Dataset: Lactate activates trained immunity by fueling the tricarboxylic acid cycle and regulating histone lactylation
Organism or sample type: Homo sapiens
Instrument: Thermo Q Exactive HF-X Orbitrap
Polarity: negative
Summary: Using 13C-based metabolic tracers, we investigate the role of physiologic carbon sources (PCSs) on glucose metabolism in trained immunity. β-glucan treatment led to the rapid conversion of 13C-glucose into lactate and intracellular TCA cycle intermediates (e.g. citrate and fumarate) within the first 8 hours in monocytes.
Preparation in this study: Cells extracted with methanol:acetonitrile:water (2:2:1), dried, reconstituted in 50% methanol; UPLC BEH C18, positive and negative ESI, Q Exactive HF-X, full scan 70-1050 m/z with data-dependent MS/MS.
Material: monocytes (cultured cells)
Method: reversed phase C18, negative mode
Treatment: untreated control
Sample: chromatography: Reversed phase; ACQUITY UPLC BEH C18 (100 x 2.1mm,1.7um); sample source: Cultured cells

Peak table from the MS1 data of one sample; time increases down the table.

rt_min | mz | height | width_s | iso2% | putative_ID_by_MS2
0.60 | 673.042 | 4.0e4 | 2 | 11 |
0.62 | 709.127 | 7.0e4 | 2 | 13 |
0.63 | 736.164 | 2.0e5 | 2 | - |
0.63 | 667.971 | 4.6e4 | 4 | - |
0.64 | 744.030 | 1.9e5 | 4 | 23 |
0.64 | 722.048 | 1.2e5 | 3 | - |
0.64 | 776.932 | 1.0e5 | 3 | - |
0.64 | 787.995 | 1.0e5 | 3 | - |
0.64 | 842.010 | 9.7e4 | 4 | - |
0.64 | 901.946 | 9.1e4 | 3 | - |
0.64 | 754.950 | 8.4e4 | 3 | - |
0.64 | 738.974 | 7.6e4 | 3 | - |
0.64 | 716.992 | 6.9e4 | 3 | - |
0.64 | 792.906 | 5.9e4 | 3 | - |
0.64 | 758.148 | 4.8e4 | 4 | - |
0.64 | 682.123 | 4.6e4 | 3 | - |
0.64 | 649.105 | 4.5e4 | 3 | - |
0.64 | 876.099 | 3.7e4 | 4 | - |
0.64 | 898.080 | 3.7e4 | 3 | - |
0.64 | 652.989 | 3.6e4 | 3 | - |
0.69 | 683.103 | 3.6e4 | 1 | - |
0.69 | 682.001 | 3.5e4 | 2 | - |
0.69 | 688.056 | 3.2e4 | 2 | - |
0.70 | 662.162 | 1.1e5 | 2 | 8 | C25H28ClF3N7O9-
0.70 | 700.119 | 3.6e4 | 2 | 11 |
0.70 | 696.150 | 3.5e4 | 2 | - |
2.04 | 857.161 | 4.3e4 | 8 | 16 |
2.40 | 662.161 | 1.2e5 | 4 | 7 |
3.72 | 806.137 | 2.4e5 | 5 | 7 |
3.72 | 884.081 | 5.9e4 | 5 | 18 |
3.72 | 868.109 | 5.4e4 | 5 | 11 |
3.73 | 784.155 | 2.6e6 | 4 | 8 |
3.73 | 838.076 | 5.3e4 | 5 | 10 |
3.73 | 811.115 | 4.7e4 | 4 | - |
3.73 | 822.108 | 3.2e4 | 4 | 13 |
6.67 | 1023.518 | 6.2e4 | 5 | - |
7.44 | 677.334 | 7.6e4 | 3 | 8 |
7.44 | 745.321 | 3.5e4 | 3 | 8 |
7.59 | 662.335 | 3.3e4 | 6 | 7 |
7.75 | 667.277 | 4.2e4 | 6 | - |
7.95 | 650.263 | 5.0e4 | 4 | 5 |
8.26 | 660.319 | 3.9e4 | 9 | 8 |
8.36 | 644.324 | 9.3e4 | 5 | 7 |
8.43 | 651.282 | 3.7e4 | 8 | - |
8.82 | 644.325 | 8.8e4 | 4 | 7 |
8.83 | 696.318 | 4.4e4 | 7 | 9 |
8.89 | 693.548 | 3.6e4 | 16 | - |
8.94 | 705.485 | 7.1e4 | 4 | 9 |
8.94 | 653.502 | 4.2e4 | 4 | 7 |
8.94 | 749.427 | 3.7e4 | 3 | 12 |
8.94 | 681.439 | 8.1e4 | 3 | 9 |
8.96 | 661.449 | 4.9e4 | 4 | 15 |
9.07 | 709.450 | 8.1e4 | 4 | 13 |
9.07 | 753.487 | 5.6e4 | 4 | 11 |
9.07 | 675.508 | 5.3e4 | 5 | - |
9.07 | 989.774 | 3.5e4 | 4 | 35 |
9.09 | 661.280 | 2.6e5 | 3 | 7 |
9.09 | 685.450 | 1.8e5 | 3 | 9 |
9.09 | 683.263 | 6.6e4 | 3 | - |
9.09 | 709.281 | 5.3e4 | 3 | - |
9.11 | 661.449 | 4.7e5 | 3 | 9 |
9.11 | 651.506 | 1.2e5 | 4 | 10 |
9.11 | 729.485 | 1.2e5 | 4 | 13 |
9.11 | 743.500 | 5.5e4 | 4 | 17 |
9.11 | 729.438 | 5.0e4 | 3 | 10 |
9.11 | 677.504 | 4.1e4 | 4 | 10 |
9.11 | 692.128 | 3.4e4 | 4 | 9 |
9.13 | 965.774 | 8.3e4 | 4 | 25 |
9.20 | 709.281 | 1.1e5 | 4 | 8 |
9.20 | 675.508 | 8.9e4 | 4 | - |
9.21 | 661.280 | 7.1e5 | 3 | 6 |
9.21 | 683.264 | 1.6e5 | 3 | 6 |
9.21 | 751.252 | 5.8e4 | 3 | - |
9.22 | 721.426 | 4.9e4 | 5 | - |
9.22 | 957.715 | 3.3e4 | 5 | 24 |
9.25 | 769.320 | 5.8e4 | 4 | 9 |
9.30 | 651.507 | 7.8e4 | 7 | - |
9.33 | 836.589 | 1.9e5 | 36 | - | C47H83NO9P-
9.33 | 663.510 | 1.0e5 | 19 | - |
9.33 | 962.543 | 6.7e4 | 23 | - |
9.33 | 852.584 | 6.7e4 | 40 | - |
9.33 | 759.531 | 4.8e4 | 22 | - |
9.33 | 904.575 | 3.5e4 | 26 | - |
9.38 | 675.508 | 9.7e4 | 4 | - |
9.38 | 989.774 | 4.0e4 | 4 | - |
9.38 | 663.295 | 3.7e4 | 3 | - |
9.38 | 753.487 | 3.4e4 | 4 | - |
9.40 | 894.555 | 1.8e5 | 21 | - |
9.40 | 883.547 | 7.0e4 | 15 | - |
9.40 | 694.543 | 4.9e4 | 19 | - |
9.40 | 664.512 | 3.9e4 | 23 | - |
9.40 | 963.547 | 3.3e4 | 18 | - |
9.42 | 826.566 | 8.9e5 | 30 | - |
9.42 | 837.592 | 9.2e4 | 36 | - |
9.42 | 862.568 | 4.1e4 | 30 | - |
9.43 | 643.293 | 9.5e5 | 4 | 7 | LPI 22:6, C31H49O12P [M-H]-
9.43 | 705.485 | 5.7e4 | 3 | - |
9.43 | 711.281 | 3.9e4 | 3 | - |
9.44 | 687.282 | 4.7e5 | 4 | 8 |
9.44 | 755.271 | 1.7e5 | 4 | - |
9.44 | 823.257 | 6.3e4 | 3 | 10 |
9.44 | 708.532 | 5.5e4 | 29 | - |
9.44 | 677.253 | 3.5e4 | 4 | - |
9.45 | 666.064 | 2.1e5 | 4 | 9 |
9.45 | 663.280 | 1.0e5 | 4 | - |
9.45 | 766.304 | 7.9e4 | 4 | 8 |
9.45 | 736.292 | 6.7e4 | 4 | 8 |
9.45 | 731.269 | 3.4e4 | 4 | - |
9.45 | 735.442 | 3.2e4 | 4 | - |
9.49 | 827.569 | 4.6e5 | 31 | - |
9.49 | 663.295 | 7.2e4 | 3 | - |
9.49 | 643.252 | 5.8e4 | 3 | - |
9.51 | 711.281 | 9.5e4 | 4 | - |
9.51 | 779.271 | 3.2e4 | 4 | - |
9.52 | 643.293 | 2.8e6 | 3 | 8 | LPI 22:6, C31H49O12P [M-H]-
9.52 | 755.270 | 2.3e5 | 5 | 8 |
9.52 | 653.306 | 7.2e4 | 3 | - |
9.52 | 823.257 | 6.7e4 | 5 | - |
9.52 | 654.309 | 5.4e4 | 5 | - |
9.52 | 677.253 | 4.5e4 | 4 | 32 |
9.53 | 687.282 | 8.3e5 | 5 | 7 |
9.53 | 747.502 | 4.9e5 | 32 | 11 | C43H72O8P-
9.53 | 867.525 | 4.5e4 | 12 | 13 |
9.53 | 797.540 | 4.0e4 | 22 | - |
9.54 | 652.329 | 3.0e6 | 3 | 9 |
9.54 | 663.280 | 1.4e5 | 5 | 7 |
9.54 | 769.507 | 6.1e4 | 13 | 13 |
9.54 | 658.241 | 4.6e4 | 4 | - |
9.56 | 645.309 | 3.2e5 | 4 | - |
9.56 | 674.313 | 7.7e4 | 4 | 7 |
9.56 | 731.269 | 4.5e4 | 3 | - |
9.58 | 917.531 | 4.2e4 | 4 | - |
9.58 | 800.551 | 3.8e4 | 27 | - |
9.60 | 840.584 | 1.2e5 | 34 | - | PC 37:4, C45H82NO8P [M+HCOO]-
9.60 | 643.252 | 8.8e4 | 4 | - |
9.60 | 681.487 | 3.7e4 | 3 | - |
9.61 | 747.570 | 1.3e6 | 27 | 11 |
9.61 | 883.547 | 7.1e4 | 7 | - |
9.61 | 917.773 | 4.8e4 | 4 | 27 |
9.62 | 691.542 | 1.9e6 | 9 | 10 |
9.62 | 705.558 | 2.5e5 | 25 | 10 |
9.62 | 815.559 | 2.0e5 | 7 | 11 |
9.62 | 681.514 | 1.7e5 | 24 | 38 |
9.62 | 645.536 | 1.7e5 | 8 | - |
9.62 | 698.518 | 1.2e5 | 28 | 10 |
9.62 | 759.530 | 5.0e4 | 7 | - |
9.62 | 788.551 | 4.5e4 | 26 | - |
9.62 | 843.524 | 4.4e4 | 9 | 16 |
9.62 | 705.503 | 4.3e4 | 8 | - |
9.62 | 719.573 | 3.3e4 | 9 | - |
9.62 | 804.524 | 3.2e4 | 22 | - |
9.64 | 645.309 | 6.4e5 | 4 | 8 |
9.64 | 697.622 | 8.9e4 | 7 | 12 |
9.66 | 660.257 | 7.9e4 | 3 | - |
9.66 | 748.312 | 7.2e4 | 6 | - |
9.68 | 686.337 | 3.0e5 | 4 | 7 |
9.68 | 680.324 | 2.8e5 | 5 | - |
9.68 | 1049.569 | 1.9e5 | 3 | - |
9.68 | 650.372 | 3.5e4 | 6 | - |
9.69 | 656.324 | 2.4e6 | 5 | 8 |
9.69 | 1025.570 | 7.8e4 | 4 | - |
9.69 | 654.345 | 7.1e4 | 4 | - |
9.69 | 653.305 | 6.3e4 | 2 | 12 |
9.69 | 662.335 | 4.6e4 | 4 | - |
9.70 | 1019.617 | 4.6e4 | 3 | - |
9.70 | 910.537 | 3.3e4 | 4 | - |
9.72 | 1028.606 | 4.3e4 | 4 | 19 |
9.72 | 724.312 | 3.9e4 | 4 | 13 |
9.73 | 919.526 | 1.6e5 | 3 | 24 |
9.73 | 933.541 | 8.2e4 | 3 | - |
9.73 | 871.526 | 3.4e4 | 4 | - |
9.74 | 1034.558 | 2.9e5 | 3 | 20 |
9.74 | 934.537 | 2.3e5 | 5 | 22 |
9.74 | 1019.548 | 9.2e4 | 3 | - |
9.74 | 715.366 | 3.3e4 | 4 | - |
9.76 | 1049.569 | 1.1e6 | 3 | - |
9.76 | 1008.565 | 2.2e5 | 3 | 40 |
9.76 | 948.554 | 6.1e4 | 5 | 25 |
9.77 | 1025.570 | 3.3e5 | 3 | 19 |
9.77 | 654.345 | 1.4e5 | 3 | 14 |
9.77 | 647.324 | 5.5e4 | 3 | - |
9.77 | 986.560 | 5.4e4 | 3 | - |
9.78 | 868.557 | 4.7e4 | 3 | 24 |
9.80 | 1043.616 | 3.8e5 | 4 | 20 |
9.80 | 1001.571 | 1.0e5 | 3 | 15 |
9.80 | 723.371 | 3.9e4 | 7 | - |
9.80 | 910.537 | 3.5e4 | 5 | 26 |
9.81 | 775.535 | 1.2e6 | 36 | 14 |
9.81 | 1019.617 | 2.7e5 | 3 | - |
9.81 | 680.384 | 9.6e4 | 5 | - |
9.82 | 788.530 | 2.1e5 | 26 | - | PE 40:7, C45H76NO8P [M-H]-
9.82 | 886.537 | 6.9e4 | 5 | - |
9.82 | 648.356 | 4.3e4 | 12 | - |
9.84 | 700.311 | 9.2e4 | 3 | - |
9.84 | 643.319 | 4.1e4 | 3 | - |
9.84 | 923.762 | 4.0e4 | 4 | - |
9.86 | 693.547 | 2.3e5 | 8 | - |
9.86 | 647.324 | 1.8e5 | 4 | - | LPI 22:4, C31H53O12P [M-H]-
9.86 | 812.529 | 1.3e5 | 12 | 16 | C47H76NO8P [M-H]-
9.86 | 915.605 | 9.7e4 | 9 | 20 |
9.86 | 655.538 | 5.0e4 | 5 | - |
9.86 | 969.617 | 4.0e4 | 9 | 40 |
9.86 | 815.559 | 3.5e4 | 6 | - |
9.89 | 786.571 | 1.9e5 | 26 | 11 |
9.89 | 658.340 | 1.2e5 | 11 | - |
9.89 | 676.311 | 8.5e4 | 7 | - |
9.89 | 773.539 | 7.3e4 | 14 | - |
9.89 | 713.357 | 6.7e4 | 8 | - |
9.89 | 936.553 | 6.0e4 | 14 | - |
9.89 | 766.546 | 4.2e4 | 17 | - |
9.89 | 843.524 | 4.0e4 | 10 | - |
9.89 | 955.503 | 3.7e4 | 12 | - |
9.89 | 778.545 | 3.4e4 | 45 | - |
9.89 | 941.793 | 3.2e4 | 17 | - |
9.92 | 876.583 | 3.4e5 | 17 | - | PC 40:7, C48H82NO8P [M+HCOO]-
9.92 | 681.514 | 2.9e5 | 8 | 36 |
9.92 | 925.527 | 2.6e5 | 10 | 13 |
9.92 | 682.340 | 1.7e5 | 5 | - |
9.92 | 900.582 | 1.3e5 | 21 | 18 | PC 42:9, C50H82NO8P [M+HCOO]-
9.92 | 759.525 | 1.2e5 | 17 | - |
9.92 | 929.524 | 8.6e4 | 9 | 10 |
9.92 | 695.529 | 7.2e4 | 10 | - |
9.92 | 708.532 | 6.4e4 | 12 | - |
9.92 | 791.491 | 5.8e4 | 10 | - |
9.92 | 858.485 | 4.7e4 | 17 | - |
9.92 | 842.562 | 3.7e4 | 15 | - |
9.95 | 973.779 | 8.5e5 | 5 | - |
9.95 | 737.489 | 7.0e5 | 5 | - |
9.95 | 751.507 | 4.5e5 | 5 | 13 |
9.95 | 987.794 | 1.7e5 | 5 | - |
9.95 | 765.522 | 6.0e4 | 7 | - |
9.95 | 865.510 | 4.8e4 | 11 | - |
9.95 | 717.476 | 4.7e4 | 10 | - |
9.95 | 901.551 | 4.5e4 | 11 | - |
9.95 | 856.469 | 4.1e4 | 16 | - |
9.98 | 659.511 | 8.4e6 | 5 | 11 |
9.98 | 822.570 | 1.9e6 | 6 | - |
9.98 | 673.528 | 5.7e5 | 5 | - |
9.98 | 947.618 | 5.4e5 | 9 | - |
9.98 | 848.588 | 3.6e5 | 7 | - |
9.98 | 656.382 | 2.8e5 | 6 | - |
9.98 | 862.537 | 1.8e5 | 7 | 14 |
9.98 | 890.559 | 1.6e5 | 7 | - |
9.98 | 1021.632 | 1.6e5 | 7 | - |
9.98 | 687.544 | 9.9e4 | 7 | - |
9.98 | 876.553 | 8.0e4 | 7 | - |
9.98 | 802.506 | 6.9e4 | 5 | - |
9.98 | 707.510 | 4.9e4 | 6 | - |
10.01 | 867.525 | 4.4e4 | 11 | - |
10.01 | 950.587 | 4.0e4 | 17 | 29 |
10.01 | 714.404 | 3.6e4 | 11 | - |
10.04 | 723.502 | 5.7e6 | 13 | 11 | C41H72O8P-
10.04 | 790.545 | 6.1e5 | 24 | 13 | PE 40:6, C45H78NO8P [M-H]-
10.04 | 922.587 | 2.4e5 | 34 | 16 |
10.04 | 721.507 | 2.4e5 | 11 | - | PG 32:0, C38H75O10P [M-H]-
10.04 | 774.550 | 2.1e5 | 18 | - |
10.04 | 663.507 | 1.8e5 | 8 | - |
10.04 | 760.535 | 1.7e5 | 22 | 11 |
10.04 | 866.560 | 1.2e5 | 6 | - |
10.04 | 854.599 | 1.1e5 | 27 | 16 |
10.04 | 842.490 | 8.2e4 | 26 | - |
10.04 | 818.541 | 5.6e4 | 11 | - |
10.04 | 840.474 | 5.4e4 | 29 | - |
10.04 | 816.560 | 5.0e4 | 19 | - |
10.04 | 838.568 | 5.0e4 | 22 | - |
10.04 | 882.484 | 5.0e4 | 33 | - |
10.04 | 712.410 | 4.9e4 | 6 | - |
10.04 | 869.540 | 4.2e4 | 8 | - |
10.04 | 800.529 | 4.1e4 | 20 | - |
10.04 | 658.376 | 3.3e4 | 8 | - |
10.07 | 773.519 | 2.2e6 | 9 | - | C45H74O8P-
10.07 | 775.603 | 4.7e5 | 20 | 12 | SM 36:1;O2, C41H83N2O6P [M+HCOO]-
10.07 | 888.552 | 3.6e5 | 10 | - |
10.07 | 806.540 | 2.9e5 | 22 | 12 | C45H77NO9P-
10.07 | 835.539 | 1.6e5 | 13 | 12 |
10.07 | 887.572 | 1.2e5 | 16 | 12 |
10.07 | 882.572 | 9.3e4 | 9 | 21 |
10.07 | 640.366 | 6.6e4 | 6 | - |
10.07 | 854.505 | 6.6e4 | 8 | - |
10.07 | 713.517 | 5.7e4 | 10 | - |
10.07 | 644.361 | 4.8e4 | 8 | - |
10.07 | 735.502 | 4.6e4 | 15 | - |
10.07 | 666.366 | 4.1e4 | 11 | - |
10.07 | 664.387 | 4.1e4 | 9 | - |
10.07 | 767.493 | 4.1e4 | 8 | - |
10.07 | 723.472 | 4.0e4 | 9 | - |
10.07 | 764.530 | 3.9e4 | 19 | - |
10.07 | 682.399 | 3.3e4 | 6 | - |
10.10 | 667.311 | 2.8e5 | 6 | - |
10.10 | 795.524 | 9.7e4 | 11 | - |
10.10 | 650.371 | 6.2e4 | 9 | - |
10.10 | 652.387 | 6.1e4 | 9 | - |
10.10 | 730.393 | 5.3e4 | 9 | - |
10.14 | 816.581 | 1.4e5 | 20 | 12 | PC 35:2, C43H82NO8P [M+HCOO]-
10.14 | 708.532 | 1.0e5 | 23 | - |
10.14 | 939.506 | 3.8e4 | 8 | - |
10.14 | 778.510 | 3.6e4 | 19 | - |
10.17 | 894.593 | 1.0e5 | 15 | 13 |
10.17 | 841.510 | 3.8e4 | 17 | - |
10.17 | 676.389 | 3.4e4 | 29 | - |
10.20 | 661.527 | 4.6e6 | 7 | 10 |
10.20 | 836.589 | 5.4e5 | 20 | 15 |
10.20 | 975.795 | 5.1e5 | 7 | 27 |
10.20 | 905.525 | 3.4e5 | 9 | 16 | PI 40:8, C49H79O13P [M-H]-
10.20 | 862.604 | 3.1e5 | 20 | 15 | C48H84NO7P [M+HCOO]-
10.20 | 753.523 | 2.4e5 | 7 | - |
10.20 | 812.586 | 2.4e5 | 20 | 14 | C45H83NO9P-
10.20 | 739.505 | 2.1e5 | 7 | - |
10.20 | 989.810 | 1.2e5 | 7 | - |
10.20 | 690.404 | 1.1e5 | 9 | - |
10.20 | 782.539 | 9.8e4 | 13 | - |
10.20 | 692.421 | 4.0e4 | 6 | - |
10.20 | 692.383 | 3.7e4 | 13 | - |
10.20 | 886.559 | 3.3e4 | 22 | - |
10.20 | 843.591 | 3.3e4 | 26 | - |
10.23 | 651.543 | 1.8e5 | 7 | - |
10.26 | 819.523 | 3.9e5 | 9 | 12 | PG 40:7, C46H77O10P [M-H]-
10.26 | 951.795 | 1.7e5 | 9 | - |
10.26 | 866.562 | 9.8e4 | 9 | - |
10.26 | 814.544 | 9.4e4 | 13 | - |
10.26 | 705.503 | 7.8e4 | 16 | - |
10.26 | 874.565 | 4.3e4 | 7 | - |
10.26 | 900.494 | 4.3e4 | 16 | - |
10.26 | 648.392 | 4.2e4 | 9 | - |
10.26 | 844.506 | 3.9e4 | 18 | - |
10.26 | 770.476 | 3.7e4 | 11 | - |
10.29 | 770.519 | 7.9e6 | 11 | 18 | C45H74NO7P [M-H]-
10.29 | 691.542 | 3.3e6 | 14 | 8 |
10.29 | 778.566 | 2.8e6 | 16 | 11 |
10.29 | 705.558 | 6.5e5 | 18 | 10 |
10.29 | 732.502 | 4.9e5 | 7 | 12 |
10.29 | 727.533 | 3.4e5 | 13 | 10 |
10.29 | 743.492 | 3.3e5 | 13 | - | PG 34:3, C40H73O10P [M-H]-
10.29 | 858.572 | 2.6e5 | 13 | 15 |
10.29 | 645.536 | 2.4e5 | 16 | 7 |
10.29 | 983.801 | 2.3e5 | 7 | - |
10.29 | 788.529 | 2.3e5 | 11 | - |
10.29 | 846.555 | 2.2e5 | 13 | 12 |
10.29 | 852.510 | 2.2e5 | 13 | - |
10.29 | 920.572 | 2.2e5 | 20 | - |
10.29 | 724.534 | 2.1e5 | 16 | - |
10.29 | 838.508 | 1.9e5 | 13 | 16 |
10.29 | 642.366 | 1.9e5 | 5 | - |
10.29 | 826.493 | 1.8e5 | 14 | - |
10.29 | 886.516 | 1.5e5 | 11 | 30 |
10.29 | 745.508 | 1.5e5 | 11 | - |
10.29 | 878.597 | 1.4e5 | 36 | - | PC 40:6, C48H84NO8P [M+HCOO]-
10.29 | 868.505 | 1.4e5 | 18 | - |
10.29 | 1001.811 | 1.3e5 | 9 | 30 |
10.29 | 884.500 | 1.2e5 | 13 | - |
10.29 | 850.495 | 1.1e5 | 18 | - |
10.29 | 834.497 | 9.8e4 | 13 | - |
10.29 | 914.543 | 9.7e4 | 11 | - |
10.29 | 828.508 | 9.1e4 | 13 | - |
10.29 | 885.556 | 8.0e4 | 22 | - |
10.29 | 866.489 | 7.9e4 | 18 | - |
10.29 | 870.593 | 7.9e4 | 9 | - |
10.29 | 824.477 | 7.5e4 | 16 | - |
10.29 | 869.540 | 7.5e4 | 9 | - |
10.29 | 808.482 | 7.3e4 | 13 | - |
10.29 | 719.573 | 7.1e4 | 18 | - |
10.29 | 659.551 | 6.5e4 | 18 | - |
10.29 | 798.532 | 6.5e4 | 9 | - |
10.29 | 704.420 | 6.1e4 | 7 | - |
10.29 | 711.501 | 6.0e4 | 11 | - |
10.29 | 787.555 | 6.0e4 | 14 | - |
10.29 | 702.403 | 5.9e4 | 9 | - |
10.29 | 941.793 | 5.7e4 | 9 | - |
10.29 | 902.510 | 5.5e4 | 16 | - |
10.29 | 988.801 | 5.3e4 | 5 | - |
10.29 | 719.520 | 5.3e4 | 13 | - |
10.29 | 767.491 | 5.2e4 | 11 | - |
10.29 | 1031.777 | 5.1e4 | 12 | - |
10.29 | 642.381 | 5.0e4 | 7 | - |
10.29 | 832.555 | 4.8e4 | 14 | - |
10.29 | 688.498 | 4.6e4 | 7 | - |
10.29 | 678.405 | 4.5e4 | 7 | - |
10.29 | 805.628 | 4.5e4 | 26 | - |
10.29 | 1005.808 | 4.2e4 | 7 | - |
10.29 | 769.521 | 4.0e4 | 19 | - |
10.29 | 718.545 | 3.9e4 | 14 | - |
10.29 | 880.574 | 3.9e4 | 16 | - |
10.29 | 855.509 | 3.7e4 | 9 | - |
10.29 | 906.494 | 3.6e4 | 13 | - |
10.29 | 832.482 | 3.3e4 | 12 | - |
10.29 | 896.569 | 3.3e4 | 26 | - |
10.32 | 870.520 | 8.8e4 | 18 | - |
10.32 | 689.557 | 5.2e4 | 13 | - |
10.32 | 899.535 | 3.4e4 | 9 | - |
10.35 | 681.514 | 4.6e5 | 22 | 33 |
10.35 | 773.587 | 3.4e5 | 12 | - | SM 36:2;O2, C41H81N2O6P [M+HCOO]-
10.35 | 804.524 | 1.4e5 | 12 | - |
10.35 | 695.529 | 1.4e5 | 22 | 30 |
10.35 | 883.499 | 7.2e4 | 7 | - |
10.35 | 841.576 | 3.4e4 | 9 | - |
10.35 | 653.480 | 3.3e4 | 9 | - |
10.38 | 747.522 | 8.0e7 | 7 | 11 |
10.38 | 751.534 | 6.9e6 | 11 | 12 | C43H76O8P-
10.38 | 699.502 | 6.5e6 | 12 | 10 | C39H73O8P [M-H]-
10.38 | 817.507 | 3.7e6 | 7 | - | PG 40:8, C46H75O10P [M-H]-
